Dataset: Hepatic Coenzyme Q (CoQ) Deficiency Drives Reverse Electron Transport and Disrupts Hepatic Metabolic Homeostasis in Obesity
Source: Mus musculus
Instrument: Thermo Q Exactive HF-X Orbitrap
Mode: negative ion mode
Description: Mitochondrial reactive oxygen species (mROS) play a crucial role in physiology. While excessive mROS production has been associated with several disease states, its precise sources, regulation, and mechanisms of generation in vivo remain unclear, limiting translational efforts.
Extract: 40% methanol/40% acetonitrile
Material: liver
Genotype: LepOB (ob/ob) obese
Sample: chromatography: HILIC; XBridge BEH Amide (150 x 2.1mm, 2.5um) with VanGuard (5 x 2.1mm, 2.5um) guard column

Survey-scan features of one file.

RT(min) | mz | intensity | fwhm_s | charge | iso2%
5.80 | 404.971 | 5.0e4 | 14 | - | -
5.80 | 176.984 | 4.4e4 | 13 | - | -
5.80 | 140.987 | 4.3e4 | 12 | - | -
5.80 | 157.872 | 4.2e4 | 5 | - | -
5.80 | 176.818 | 4.0e4 | 6 | - | -
5.80 | 143.916 | 3.5e4 | 5 | - | -
5.80 | 240.964 | 3.5e4 | 11 | - | -
5.80 | 254.961 | 3.4e4 | 12 | - | -
5.80 | 332.982 | 2.8e4 | 12 | - | -
5.80 | 238.912 | 2.8e4 | 12 | - | -
5.80 | 192.912 | 2.7e4 | 12 | - | -
5.80 | 162.960 | 2.4e4 | 11 | - | -
5.80 | 346.929 | 2.4e4 | 12 | - | -
5.80 | 280.957 | 2.4e4 | 12 | - | -
5.80 | 118.927 | 1.9e4 | 11 | - | -
5.83 | 112.923 | 1.7e5 | 7 | - | -
5.83 | 158.911 | 9.6e4 | 5 | - | -
5.83 | 180.924 | 9.1e4 | 5 | - | -
5.83 | 114.921 | 7.9e4 | 7 | - | -
5.83 | 141.048 | 6.3e4 | 16 | - | -
5.83 | 142.996 | 5.9e4 | 12 | - | -
5.83 | 114.920 | 5.0e4 | 5 | - | -
5.83 | 160.908 | 4.5e4 | 5 | - | -
5.83 | 100.969 | 4.2e4 | 13 | - | -
5.83 | 220.945 | 4.1e4 | 5 | - | -
5.83 | 158.909 | 3.9e4 | 5 | - | -
5.83 | 100.986 | 2.9e4 | 11 | - | -
5.83 | 114.902 | 2.4e4 | 5 | - | -
5.83 | 360.990 | 2.4e4 | 4 | - | -
5.83 | 141.077 | 2.1e4 | 36 | - | -
5.85 | 376.906 | 4.8e4 | 5 | - | -
5.87 | 320.997 | 1.7e5 | 15 | 1 | -
5.87 | 156.024 | 1.7e5 | 8 | - | -
5.87 | 140.029 | 1.1e5 | 8 | - | -
5.87 | 243.092 | 1.1e5 | 6 | - | -
5.87 | 124.010 | 1.0e5 | 5 | - | -
5.87 | 184.019 | 7.4e4 | 5 | - | -
5.87 | 516.951 | 7.0e4 | 10 | - | -
5.87 | 294.961 | 6.8e4 | 13 | - | -
5.87 | 102.056 | 5.2e4 | 13 | - | -
